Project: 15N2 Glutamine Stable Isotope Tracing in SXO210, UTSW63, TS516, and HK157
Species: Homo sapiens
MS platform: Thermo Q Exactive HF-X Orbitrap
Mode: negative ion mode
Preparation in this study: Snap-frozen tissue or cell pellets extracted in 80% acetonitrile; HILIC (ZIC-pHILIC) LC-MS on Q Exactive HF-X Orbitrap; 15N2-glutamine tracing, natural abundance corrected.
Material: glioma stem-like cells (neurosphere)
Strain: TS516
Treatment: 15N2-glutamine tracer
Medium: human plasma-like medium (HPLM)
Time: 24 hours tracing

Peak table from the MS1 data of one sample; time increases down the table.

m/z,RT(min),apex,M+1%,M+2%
369.010,8.27,1.2e5,-,-
480.183,8.27,1.2e5,-,-
214.008,8.27,1.2e5,-,-
497.093,8.27,1.1e5,-,-
251.016,8.27,1.1e5,-,-
128.062,8.27,1.1e5,-,-
311.168,8.27,1.0e5,-,-
153.998,8.27,8.9e4,-,-
537.072,8.27,8.6e4,-,-
205.001,8.27,7.9e4,-,-
300.891,8.27,7.7e4,-,-
77.637,8.27,5.4e4,-,-
195.042,8.27,5.3e4,-,-
285.989,8.27,5.3e4,-,-
174.007,8.27,4.8e4,-,-
119.032,8.27,4.8e4,-,-
332.052,8.29,6.6e5,-,-
160.061,8.29,6.4e5,-,-
376.015,8.29,4.9e5,-,-
359.045,8.29,3.7e5,-,-
360.042,8.29,3.5e5,-,-
390.993,8.29,2.4e5,-,-
391.989,8.29,2.3e5,-,-
339.056,8.29,1.7e5,-,-
100.040,8.29,1.4e5,-,-
355.030,8.29,1.2e5,-,-
334.125,8.29,1.1e5,-,-
169.030,8.29,1.0e5,-,-
176.010,8.29,9.2e4,-,-
361.038,8.29,9.1e4,-,-
307.114,8.29,7.0e4,-,-
261.036,8.29,6.8e4,-,-
157.006,8.29,5.3e4,-,-
137.024,8.29,4.4e4,-,-
184.998,8.31,1.8e5,-,-
204.004,8.31,1.7e5,-,-
320.011,8.31,9.8e4,-,-
219.062,8.31,9.3e4,-,-
169.011,8.31,7.2e4,-,-
96.977,8.31,6.8e4,-,-
101.079,8.31,4.2e4,-,-
93.034,8.31,3.6e4,-,-
266.004,8.32,2.2e5,-,-
250.031,8.32,2.1e5,-,-
367.052,8.32,1.7e5,-,-
231.023,8.32,1.4e5,-,-
351.078,8.32,1.4e5,-,-
172.044,8.32,1.1e5,-,-
232.020,8.32,9.9e4,-,-
205.026,8.32,9.2e4,-,-
267.001,8.32,8.9e4,-,-
251.028,8.32,7.6e4,-,-
157.061,8.32,7.1e4,-,-
169.056,8.32,6.7e4,-,-
341.108,8.32,5.0e4,-,-
301.065,8.34,3.3e5,-,-
302.062,8.34,2.8e5,-,-
198.017,8.34,2.4e5,-,-
142.051,8.34,2.0e5,-,-
317.039,8.34,8.5e4,-,-
171.139,8.34,7.3e4,-,-
362.000,8.34,6.9e4,-,-
324.044,8.34,4.9e4,-,-
126.002,8.34,4.6e4,-,-
182.043,8.36,5.2e5,-,-
116.071,8.36,1.9e5,-,-
183.040,8.36,1.4e5,-,-
280.020,8.36,9.5e4,-,-
119.011,8.36,5.4e4,-,-
120.035,8.36,4.2e4,-,-
351.038,8.36,4.1e4,-,-
171.031,8.36,4.0e4,-,-
202.072,8.38,4.1e5,-,-
114.019,8.38,3.4e5,-,-
428.026,8.38,9.8e4,-,-
141.020,8.38,7.8e4,-,-
173.045,8.38,7.2e4,-,-
272.054,8.38,6.3e4,-,-
211.971,8.38,6.2e4,-,-
251.989,8.40,2.6e5,-,-
303.023,8.40,2.6e5,-,-
304.020,8.40,2.4e5,-,-
346.987,8.40,2.4e5,-,-
169.986,8.40,2.3e5,-,-
132.033,8.40,2.3e5,-,-
347.984,8.40,1.7e5,-,-
217.007,8.40,1.6e5,-,-
331.013,8.40,1.4e5,-,-
132.021,8.40,1.4e5,-,-
332.010,8.40,1.4e5,-,-
310.028,8.40,1.3e5,-,-
309.031,8.40,1.3e5,-,-
325.005,8.40,1.2e5,-,-
115.016,8.40,1.2e5,-,-
132.037,8.40,1.2e5,-,-
170.983,8.40,1.1e5,-,-
236.004,8.40,9.8e4,-,-
218.004,8.40,9.1e4,-,-
326.002,8.40,8.5e4,-,-
227.944,8.40,8.2e4,-,-
362.961,8.40,8.1e4,-,-
429.023,8.40,4.7e4,-,-
132.058,8.42,7.4e5,-,-
154.012,8.42,7.4e5,-,-
132.001,8.42,5.6e5,-,-
155.009,8.42,3.7e5,-,-
132.027,8.42,3.7e5,-,-
236.015,8.42,2.8e5,-,-
132.033,8.42,2.2e5,-,-
237.012,8.42,1.6e5,-,-
132.035,8.42,1.6e5,-,-
429.058,8.42,1.3e5,-,-
214.033,8.42,1.1e5,-,-
252.986,8.42,1.0e5,-,-
224.853,8.42,9.5e4,-,-
267.963,8.42,7.0e4,-,-
169.056,8.42,6.5e4,-,-
484.049,8.42,5.8e4,-,-
395.930,8.42,4.7e4,-,-
271.018,8.42,4.7e4,-,-
117.055,8.42,4.4e4,-,-
132.039,8.44,1.0e5,-,-
522.005,8.44,8.4e4,-,-
430.055,8.44,6.6e4,-,-
291.981,8.44,6.2e4,-,-
305.995,8.44,5.7e4,-,-
133.036,8.44,5.0e4,-,-
116.025,8.46,5.1e4,-,-
348.038,8.46,4.1e4,-,-
132.982,8.46,4.0e4,-,-
351.012,8.48,6.1e5,10,-
218.067,8.48,2.7e5,-,-
188.056,8.48,2.3e5,-,-
235.953,8.48,1.5e5,-,-
346.993,8.48,1.2e5,-,-
433.015,8.48,1.1e5,-,-
257.924,8.48,8.2e4,-,-
259.920,8.48,6.0e4,-,-
229.083,8.48,5.7e4,-,-
350.040,8.48,5.0e4,-,-
85.004,8.48,4.7e4,-,-
302.890,8.48,4.7e4,-,-
297.153,8.48,4.0e4,-,-
366.986,8.50,3.1e5,12,-
258.921,8.50,3.0e5,-,-
232.924,8.50,2.4e5,-,-
291.083,8.50,2.3e5,-,-
336.898,8.50,1.8e5,25,-
220.944,8.50,1.4e5,-,-
219.064,8.50,1.4e5,-,-
340.924,8.50,1.4e5,-,-
134.046,8.50,1.1e5,-,-
280.103,8.50,1.1e5,-,-
448.989,8.50,1.0e5,-,-
204.970,8.50,8.1e4,-,-
137.996,8.50,8.0e4,-,-
209.934,8.50,7.5e4,-,-
333.023,8.50,7.0e4,-,-
220.887,8.50,6.9e4,-,-
276.931,8.50,6.8e4,-,-
236.918,8.50,6.1e4,-,-
286.916,8.50,5.2e4,-,-
280.957,8.50,4.8e4,-,-
278.928,8.50,4.4e4,-,-
339.927,8.50,4.2e4,-,-
292.891,8.50,4.2e4,-,-
456.857,8.50,4.2e4,-,-
157.994,8.50,4.1e4,-,-
118.051,8.50,3.8e4,-,-
313.931,8.50,3.6e4,-,-
208.934,8.52,7.0e5,-,-
154.947,8.52,4.5e5,-,-
210.931,8.52,2.8e5,-,-
215.067,8.52,1.6e5,-,-
232.979,8.52,1.4e5,-,-
313.052,8.52,1.4e5,-,-
174.954,8.52,1.3e5,-,-
254.961,8.52,6.6e4,-,-
204.913,8.52,6.5e4,-,-
272.883,8.52,5.9e4,-,-
230.032,8.52,5.7e4,-,-
196.983,8.52,5.6e4,-,-
302.947,8.52,5.5e4,-,-
380.905,8.52,4.1e4,-,-
180.952,8.52,4.0e4,-,-
155.947,8.52,4.0e4,-,-
115.999,8.54,6.9e5,-,-
173.957,8.54,1.8e5,-,-
128.010,8.54,1.7e5,-,-
116.972,8.54,1.6e5,-,-
189.059,8.54,1.5e5,-,-
140.986,8.54,4.7e4,-,-
118.969,8.54,4.5e4,-,-
94.963,8.54,3.8e4,-,-
384.831,8.54,3.7e4,-,-
318.921,8.54,3.6e4,-,-
213.016,8.56,1.4e5,-,-
344.005,8.56,6.9e4,-,-
362.906,8.56,5.0e4,-,-
366.014,8.56,4.7e4,-,-
